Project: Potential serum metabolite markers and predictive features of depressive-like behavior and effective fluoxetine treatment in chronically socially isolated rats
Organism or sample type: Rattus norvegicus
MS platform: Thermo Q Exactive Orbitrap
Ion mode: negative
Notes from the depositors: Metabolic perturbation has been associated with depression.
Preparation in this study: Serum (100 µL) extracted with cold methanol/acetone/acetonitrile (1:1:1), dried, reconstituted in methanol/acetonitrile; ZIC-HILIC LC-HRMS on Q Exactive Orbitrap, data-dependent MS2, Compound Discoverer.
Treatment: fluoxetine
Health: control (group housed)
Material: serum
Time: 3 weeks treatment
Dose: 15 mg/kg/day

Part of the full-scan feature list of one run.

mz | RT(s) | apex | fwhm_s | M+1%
315.0834 | 361 | 7.5e4 | 14 | -
251.0861 | 361 | 5.3e4 | 14 | -
745.5033 | 361 | 4.4e4 | 17 | 52
747.5188 | 361 | 4.2e4 | 17 | 45
261.0727 | 361 | 4.1e4 | 20 | -
409.0236 | 361 | 3.4e4 | 14 | -
805.4165 | 361 | 3.4e4 | 14 | -
233.0477 | 361 | 2.6e4 | 60 | -
69.0094 | 361 | 1.9e4 | 93 | -
155.9530 | 361 | 1.1e4 | 57 | -
173.9634 | 361 | 1.0e4 | 37 | -
364.0164 | 361 | 9.2e3 | 30 | -
473.1451 | 364 | 2.6e5 | 13 | -
301.0564 | 364 | 2.5e5 | 33 | 23
191.0205 | 364 | 1.7e5 | 77 | 8
510.2301 | 364 | 1.7e5 | 17 | -
280.0785 | 364 | 1.3e5 | 20 | -
619.2722 | 364 | 7.7e4 | 30 | -
481.1826 | 364 | 7.5e4 | 13 | -
390.1575 | 364 | 5.7e4 | 23 | 24
190.0728 | 364 | 4.6e4 | 17 | -
181.0185 | 364 | 3.3e4 | 27 | -
406.1526 | 364 | 2.9e4 | 23 | -
110.0988 | 364 | 2.5e4 | 17 | -
179.1158 | 364 | 2.4e4 | 23 | -
199.0731 | 364 | 2.3e4 | 17 | -
253.0601 | 364 | 2.3e4 | 13 | -
173.0939 | 364 | 2.3e4 | 13 | -
416.1229 | 364 | 1.9e4 | 20 | -
389.1613 | 364 | 1.7e4 | 20 | -
236.0601 | 364 | 1.7e4 | 23 | -
146.9842 | 364 | 1.5e4 | 63 | -
410.1646 | 364 | 1.4e4 | 17 | -
61.9898 | 364 | 1.4e4 | 34 | -
376.1434 | 364 | 1.2e4 | 44 | -
359.1346 | 364 | 1.2e4 | 13 | -
119.0264 | 364 | 1.2e4 | 100 | -
775.5492 | 364 | 1.2e4 | 14 | -
273.9787 | 364 | 8.7e3 | 20 | -
156.0676 | 364 | 8.5e3 | 37 | -
84.0207 | 364 | 8.5e3 | 30 | -
484.1668 | 364 | 7.9e3 | 17 | -
585.2877 | 368 | 4.7e5 | 17 | 31
172.0989 | 368 | 4.3e5 | 20 | 9
248.1504 | 368 | 2.6e5 | 20 | 10
328.1168 | 368 | 2.2e5 | 20 | 14
280.0859 | 368 | 2.1e5 | 13 | -
299.1572 | 368 | 1.5e5 | 34 | -
152.1091 | 368 | 8.4e4 | 20 | -
398.1667 | 368 | 8.1e4 | 20 | 22
115.0778 | 368 | 7.0e4 | 23 | -
377.1178 | 368 | 6.9e4 | 27 | 24
393.0367 | 368 | 6.6e4 | 17 | -
594.2041 | 368 | 5.7e4 | 17 | -
592.3049 | 368 | 5.5e4 | 13 | -
468.1717 | 368 | 5.2e4 | 20 | 21
527.1549 | 368 | 4.8e4 | 13 | -
362.1532 | 368 | 4.3e4 | 20 | -
607.2692 | 368 | 3.9e4 | 17 | -
136.0415 | 368 | 3.5e4 | 13 | -
412.1826 | 368 | 3.0e4 | 23 | -
360.1276 | 368 | 3.0e4 | 20 | -
140.1093 | 368 | 2.8e4 | 23 | -
456.0413 | 368 | 2.6e4 | 20 | -
392.0656 | 368 | 2.5e4 | 20 | -
454.0443 | 368 | 2.5e4 | 27 | -
350.0987 | 368 | 2.1e4 | 37 | -
194.1194 | 368 | 2.1e4 | 23 | -
230.1400 | 368 | 2.0e4 | 13 | -
124.0416 | 368 | 1.9e4 | 17 | -
134.0988 | 368 | 1.5e4 | 27 | -
433.0683 | 368 | 1.4e4 | 20 | -
346.1681 | 368 | 1.4e4 | 17 | -
472.0784 | 368 | 1.2e4 | 27 | -
73.0365 | 368 | 1.1e4 | 13 | -
294.1557 | 368 | 1.1e4 | 13 | -
352.0958 | 368 | 9.7e3 | 30 | -
82.9464 | 368 | 8.5e3 | 34 | -
486.1455 | 368 | 8.1e3 | 17 | -
458.0385 | 368 | 8.0e3 | 20 | -
447.1341 | 371 | 2.8e5 | 17 | 21
246.9918 | 371 | 1.9e5 | 13 | -
510.2525 | 371 | 6.0e4 | 17 | 32
276.0547 | 371 | 4.5e4 | 13 | -
89.0462 | 371 | 3.9e4 | 20 | -
219.0322 | 371 | 3.6e4 | 57 | -
350.1277 | 371 | 3.4e4 | 27 | -
364.0522 | 371 | 2.3e4 | 37 | -
158.0104 | 371 | 2.1e4 | 23 | -
426.1620 | 371 | 1.6e4 | 13 | -
250.0755 | 371 | 1.4e4 | 20 | -
472.2035 | 371 | 1.2e4 | 17 | -
420.1687 | 371 | 1.1e4 | 17 | -
254.1643 | 371 | 1.1e4 | 27 | -
236.9884 | 371 | 7.1e3 | 30 | -
103.0411 | 374 | 4.0e5 | 83 | -
286.0026 | 374 | 2.6e5 | 13 | -
221.0671 | 374 | 2.0e5 | 23 | 9
71.0139 | 374 | 9.1e4 | 47 | -
268.0494 | 374 | 7.7e4 | 13 | -
250.0640 | 374 | 4.8e4 | 13 | -
288.1089 | 374 | 4.0e4 | 13 | -
294.0650 | 374 | 3.7e4 | 13 | -
354.1590 | 374 | 1.8e4 | 13 | -
284.0623 | 374 | 1.7e4 | 23 | -
723.4971 | 374 | 1.5e4 | 40 | -
99.0461 | 374 | 1.3e4 | 37 | -
231.0319 | 374 | 1.2e4 | 44 | -
80.9752 | 374 | 1.0e4 | 47 | -
270.0464 | 374 | 1.0e4 | 30 | -
767.5443 | 374 | 1.0e4 | 20 | -
168.0312 | 374 | 9.6e3 | 27 | -
187.0427 | 378 | 2.4e5 | 67 | -
153.0204 | 378 | 1.2e5 | 13 | -
109.0308 | 378 | 1.1e5 | 10 | -
99.9267 | 378 | 3.8e4 | 120 | -
173.0827 | 378 | 3.8e4 | 13 | -
247.0027 | 378 | 3.0e4 | 13 | -
297.0626 | 378 | 1.6e4 | 20 | -
379.1610 | 378 | 1.3e4 | 20 | -
695.4671 | 378 | 1.2e4 | 17 | -
358.1619 | 378 | 8.6e3 | 17 | -
164.0477 | 378 | 8.1e3 | 17 | -
278.0701 | 381 | 1.2e5 | 17 | -
738.5083 | 381 | 3.6e4 | 17 | 43
115.0221 | 381 | 3.2e4 | 20 | -
279.1084 | 381 | 2.7e4 | 33 | -
286.6221 | 381 | 1.8e4 | 20 | -
160.0262 | 381 | 1.7e4 | 33 | -
197.8086 | 384 | 1.5e5 | 23 | -
195.8114 | 384 | 1.1e5 | 20 | -
243.9681 | 384 | 9.3e4 | 87 | -
346.1078 | 384 | 9.1e4 | 13 | -
199.8057 | 384 | 6.5e4 | 20 | -
89.0483 | 384 | 4.1e4 | 17 | -
348.1123 | 384 | 3.4e4 | 30 | -
671.4655 | 384 | 2.6e4 | 26 | -
229.0832 | 384 | 2.4e4 | 17 | -
201.8028 | 384 | 1.7e4 | 17 | -
125.8744 | 384 | 1.2e4 | 13 | -
143.8662 | 384 | 1.0e4 | 13 | -
313.0929 | 388 | 7.7e4 | 13 | -
108.0229 | 388 | 3.1e4 | 13 | -
742.5392 | 388 | 1.9e4 | 26 | -
312.0581 | 388 | 1.8e4 | 13 | -
89.0066 | 388 | 1.4e4 | 80 | -
320.0802 | 388 | 1.3e4 | 43 | -
212.0417 | 391 | 1.4e5 | 13 | -
185.0229 | 391 | 1.3e5 | 20 | -
247.0632 | 391 | 7.5e4 | 23 | -
74.0249 | 391 | 6.8e4 | 13 | -
263.0578 | 391 | 3.0e4 | 13 | -
714.5082 | 391 | 2.1e4 | 16 | -
257.8194 | 391 | 1.7e4 | 33 | -
208.0550 | 391 | 8.7e3 | 40 | -
337.0388 | 394 | 2.7e5 | 10 | -
480.1145 | 394 | 1.8e5 | 10 | -
453.0957 | 394 | 1.7e5 | 13 | -
266.0673 | 394 | 1.6e5 | 10 | 10
710.2674 | 394 | 8.0e4 | 10 | -
236.0485 | 394 | 5.5e4 | 13 | -
247.0281 | 394 | 4.9e4 | 10 | -
313.1139 | 394 | 3.6e4 | 13 | -
61.9893 | 394 | 3.4e4 | 26 | -
322.0960 | 394 | 2.6e4 | 43 | -
306.1017 | 394 | 2.2e4 | 16 | -
114.9354 | 394 | 1.7e4 | 26 | -
238.0457 | 394 | 1.6e4 | 13 | -
173.0465 | 394 | 1.2e4 | 126 | -
77.0157 | 394 | 9.0e3 | 50 | -
154.0157 | 394 | 8.1e3 | 23 | -
213.9765 | 397 | 4.6e5 | 13 | 20
433.1138 | 397 | 4.6e5 | 13 | 23
147.0310 | 397 | 3.3e5 | 30 | -
164.0588 | 397 | 2.6e5 | 13 | -
356.0987 | 397 | 2.3e5 | 13 | -
116.9299 | 397 | 2.2e5 | 23 | -
281.0600 | 397 | 1.9e5 | 20 | -
269.0877 | 397 | 1.7e5 | 16 | -
261.0785 | 397 | 1.3e5 | 16 | -
279.6141 | 397 | 1.3e5 | 16 | -
203.0680 | 397 | 1.2e5 | 16 | -
251.0774 | 397 | 1.2e5 | 13 | -
380.1748 | 397 | 1.1e5 | 20 | 13
512.2679 | 397 | 1.0e5 | 13 | 29
280.6221 | 397 | 1.0e5 | 13 | -
228.0104 | 397 | 8.9e4 | 16 | -
173.0576 | 397 | 8.7e4 | 16 | -
246.0078 | 397 | 8.5e4 | 10 | -
173.9983 | 397 | 7.9e4 | 13 | -
456.2086 | 397 | 7.3e4 | 13 | -
253.0353 | 397 | 7.2e4 | 16 | -
162.8950 | 397 | 6.3e4 | 36 | -
265.1478 | 397 | 6.1e4 | 20 | -
264.0547 | 397 | 5.9e4 | 13 | -
277.0735 | 397 | 5.8e4 | 23 | -
310.0965 | 397 | 5.0e4 | 30 | -
110.9771 | 397 | 4.8e4 | 20 | -
345.0397 | 397 | 4.4e4 | 13 | -
283.1033 | 397 | 4.4e4 | 26 | -
157.0154 | 397 | 4.3e4 | 20 | -
326.9627 | 397 | 3.8e4 | 16 | -
63.9925 | 397 | 3.6e4 | 36 | -
144.9605 | 397 | 3.3e4 | 16 | -
325.1840 | 397 | 3.1e4 | 16 | -
309.1738 | 397 | 3.0e4 | 20 | -
202.0727 | 397 | 2.8e4 | 20 | -
414.0324 | 397 | 2.6e4 | 13 | -
61.9899 | 397 | 2.4e4 | 13 | -
88.0046 | 397 | 2.3e4 | 36 | -
191.0568 | 397 | 2.3e4 | 26 | -
214.9744 | 397 | 2.3e4 | 30 | -
350.0986 | 397 | 2.2e4 | 16 | -
137.9878 | 397 | 2.1e4 | 16 | -
177.0300 | 397 | 2.1e4 | 20 | -
339.1998 | 397 | 2.0e4 | 20 | -
133.9930 | 397 | 1.7e4 | 20 | -
89.0427 | 397 | 1.7e4 | 30 | -
140.0001 | 397 | 1.5e4 | 33 | -
275.0707 | 397 | 1.5e4 | 26 | -
188.0571 | 397 | 1.4e4 | 33 | -
353.2002 | 397 | 1.4e4 | 26 | -
98.9079 | 397 | 1.1e4 | 37 | -
129.0400 | 397 | 1.1e4 | 30 | -
163.0622 | 401 | 3.4e5 | 16 | 10
215.0334 | 401 | 2.2e5 | 20 | 12
117.0207 | 401 | 2.1e5 | 90 | -
222.0809 | 401 | 1.9e5 | 13 | -
160.8430 | 401 | 1.4e5 | 23 | -
162.8401 | 401 | 1.4e5 | 20 | -
376.6430 | 401 | 9.2e4 | 16 | -
164.0398 | 401 | 8.7e4 | 13 | -
168.9821 | 401 | 8.0e4 | 20 | -
157.0264 | 401 | 6.7e4 | 20 | -
115.0050 | 401 | 6.6e4 | 23 | -
157.0125 | 401 | 6.2e4 | 30 | -
300.0395 | 401 | 5.0e4 | 13 | -
130.0885 | 401 | 4.8e4 | 20 | -
164.8370 | 401 | 4.6e4 | 23 | -
263.0228 | 401 | 4.6e4 | 10 | -
790.5390 | 401 | 4.2e4 | 20 | -
136.9926 | 401 | 4.2e4 | 16 | -
102.9579 | 401 | 4.0e4 | 16 | -
113.0370 | 401 | 3.9e4 | 16 | -
324.9653 | 401 | 3.7e4 | 16 | -
92.9287 | 401 | 3.5e4 | 13 | -
117.9300 | 401 | 3.4e4 | 20 | -
391.0884 | 401 | 3.0e4 | 16 | -
129.9770 | 401 | 3.0e4 | 20 | -
201.0233 | 401 | 2.7e4 | 20 | -
260.0823 | 401 | 2.6e4 | 16 | -
205.0359 | 401 | 2.5e4 | 80 | -
291.1084 | 401 | 2.3e4 | 16 | -
96.9610 | 401 | 2.2e4 | 26 | -
138.9718 | 401 | 2.1e4 | 20 | -
193.0360 | 401 | 1.8e4 | 80 | -
116.0730 | 401 | 1.7e4 | 33 | -
361.1505 | 401 | 1.7e4 | 26 | -
243.0182 | 401 | 1.6e4 | 16 | -
173.0074 | 401 | 1.6e4 | 26 | -
392.1383 | 401 | 1.5e4 | 67 | -
165.0314 | 401 | 1.2e4 | 116 | -
203.0569 | 401 | 1.2e4 | 40 | -
174.0779 | 401 | 1.2e4 | 30 | -
174.0025 | 401 | 1.1e4 | 13 | -
68.0142 | 401 | 1.1e4 | 57 | -
112.9870 | 404 | 4.3e5 | 20 | -
86.0002 | 404 | 3.9e5 | 30 | -
129.0570 | 404 | 2.8e5 | 60 | -
229.0486 | 404 | 1.8e5 | 16 | -
66.0097 | 404 | 1.6e5 | 73 | -
71.0139 | 404 | 1.4e5 | 83 | -
168.0345 | 404 | 1.3e5 | 16 | -
173.0939 | 404 | 9.0e4 | 10 | -
808.5505 | 404 | 8.7e4 | 13 | -
160.8979 | 404 | 8.4e4 | 23 | -
178.8813 | 404 | 7.1e4 | 47 | -
231.0456 | 404 | 7.0e4 | 16 | -
89.0346 | 404 | 6.2e4 | 26 | -
119.9483 | 404 | 5.8e4 | 20 | -
93.0101 | 404 | 5.4e4 | 56 | -
187.8618 | 404 | 5.3e4 | 13 | -
89.0160 | 404 | 5.2e4 | 33 | -
792.5553 | 404 | 5.2e4 | 13 | 74
218.0673 | 404 | 4.5e4 | 36 | -
189.8589 | 404 | 4.4e4 | 13 | -
157.8731 | 404 | 4.3e4 | 16 | -
131.0838 | 404 | 4.2e4 | 13 | -
192.0345 | 404 | 4.1e4 | 13 | -
378.1592 | 404 | 3.8e4 | 30 | -
281.0846 | 404 | 3.7e4 | 16 | -
135.0311 | 404 | 3.4e4 | 74 | -
197.0132 | 404 | 3.3e4 | 13 | -
140.0113 | 404 | 3.1e4 | 16 | -
141.8691 | 404 | 2.8e4 | 30 | -
163.9092 | 404 | 2.8e4 | 23 | -
175.0619 | 404 | 2.7e4 | 23 | -
806.5334 | 404 | 2.5e4 | 20 | -
259.9628 | 404 | 2.5e4 | 84 | -
280.0862 | 404 | 2.3e4 | 20 | -
214.8806 | 404 | 2.1e4 | 30 | -
62.9853 | 404 | 2.0e4 | 33 | -
255.8223 | 404 | 2.0e4 | 26 | -
336.1120 | 404 | 1.8e4 | 37 | -
165.9070 | 404 | 1.5e4 | 26 | -
99.0461 | 404 | 1.4e4 | 60 | -
115.0162 | 404 | 1.3e4 | 101 | -
152.9873 | 404 | 1.2e4 | 33 | -
92.0351 | 407 | 2.5e5 | 136 | -
197.8085 | 407 | 2.3e5 | 10 | -
195.8115 | 407 | 1.7e5 | 10 | -
193.0723 | 407 | 9.2e4 | 20 | -
199.8056 | 407 | 8.5e4 | 10 | -
256.0674 | 407 | 4.9e4 | 17 | -
239.0775 | 407 | 4.6e4 | 20 | -
291.0893 | 407 | 4.2e4 | 20 | -
780.5201 | 407 | 3.3e4 | 10 | -
180.8796 | 407 | 3.0e4 | 30 | -
115.0221 | 407 | 2.9e4 | 13 | -
248.9218 | 407 | 2.4e4 | 70 | -
247.0827 | 407 | 2.3e4 | 16 | -
748.5294 | 411 | 3.5e5 | 10 | 49
774.5447 | 411 | 2.4e5 | 10 | -
778.5762 | 411 | 2.0e5 | 10 | 49
187.0426 | 411 | 1.7e5 | 13 | -
203.0376 | 411 | 1.3e5 | 17 | -
776.5599 | 411 | 1.2e5 | 10 | -
326.0880 | 411 | 1.1e5 | 13 | -
151.0621 | 411 | 8.1e4 | 10 | -
182.9975 | 411 | 6.3e4 | 10 | -
806.6068 | 411 | 6.0e4 | 10 | -
804.5908 | 411 | 5.8e4 | 10 | -
784.5497 | 411 | 5.3e4 | 13 | -
138.0319 | 411 | 4.8e4 | 40 | -
238.0758 | 411 | 4.3e4 | 17 | -
186.0463 | 411 | 4.3e4 | 13 | -
93.0100 | 411 | 3.3e4 | 17 | -
314.1012 | 411 | 2.7e4 | 10 | -
164.0476 | 411 | 1.4e4 | 17 | -
155.9531 | 411 | 1.3e4 | 17 | -
82.9464 | 411 | 9.7e3 | 34 | -
161.0273 | 411 | 9.6e3 | 44 | -
278.1243 | 414 | 4.0e5 | 21 | 12
750.5450 | 414 | 3.6e5 | 14 | 45
266.0702 | 414 | 3.1e5 | 14 | -
140.9875 | 414 | 3.0e5 | 14 | -
86.0002 | 414 | 2.1e5 | 24 | -
746.5131 | 414 | 1.3e5 | 10 | -
158.0832 | 414 | 1.1e5 | 34 | -
341.1200 | 414 | 1.0e5 | 17 | -
194.0829 | 414 | 1.4e4 | 104 | -
883.5344 | 417 | 2.1e5 | 14 | 44
722.5133 | 417 | 1.5e5 | 14 | 43
871.5349 | 417 | 1.3e5 | 17 | 42
445.0776 | 417 | 7.5e4 | 14 | 20
179.0028 | 417 | 4.9e4 | 14 | -
394.1537 | 417 | 2.8e4 | 14 | -
791.5425 | 417 | 1.6e4 | 30 | -
284.1382 | 417 | 1.4e4 | 17 | -
185.1190 | 417 | 1.0e4 | 157 | -
217.9768 | 417 | 8.7e3 | 17 | -
145.0882 | 417 | 7.6e3 | 24 | -
766.5398 | 421 | 4.7e5 | 14 | 43
213.9766 | 421 | 3.1e5 | 14 | -
738.5085 | 421 | 2.8e5 | 14 | 49
338.0881 | 421 | 8.7e4 | 24 | -
764.5241 | 421 | 8.1e4 | 14 | 51
762.5087 | 421 | 7.8e4 | 10 | -
302.0338 | 421 | 3.2e4 | 14 | -
794.5702 | 421 | 2.4e4 | 34 | -
369.0824 | 421 | 2.1e4 | 14 | -
861.5505 | 424 | 4.7e5 | 17 | 49
740.5234 | 424 | 2.3e5 | 21 | 45
752.5585 | 424 | 1.0e5 | 17 | 49
89.0027 | 424 | 8.5e4 | 21 | -
780.5905 | 424 | 5.2e4 | 17 | 52
847.5353 | 424 | 4.1e4 | 10 | -
276.0544 | 424 | 3.9e4 | 14 | -
509.2884 | 424 | 3.6e4 | 14 | -
295.0128 | 424 | 3.3e4 | 21 | -
254.0724 | 424 | 3.1e4 | 14 | -
165.0202 | 424 | 2.7e4 | 17 | -
808.6211 | 424 | 1.8e4 | 17 | -
206.9973 | 424 | 1.7e4 | 24 | -
143.0724 | 424 | 1.5e4 | 47 | -
126.9371 | 428 | 2.1e5 | 24 | -
873.5134 | 428 | 9.3e4 | 14 | 52
507.2726 | 428 | 7.1e4 | 14 | -
483.2724 | 428 | 6.4e4 | 14 | -
807.5039 | 428 | 5.8e4 | 14 | -
728.5602 | 428 | 5.2e4 | 17 | -
700.5283 | 428 | 3.8e4 | 14 | 55
268.9970 | 428 | 3.8e4 | 21 | -
124.0086 | 428 | 3.3e4 | 14 | -
782.5340 | 428 | 2.5e4 | 20 | -
263.0228 | 431 | 2.2e5 | 14 | -
277.1556 | 431 | 1.1e5 | 10 | -
246.1096 | 431 | 7.0e4 | 17 | -
293.1756 | 431 | 6.7e4 | 41 | 18
162.0418 | 431 | 6.5e4 | 17 | -
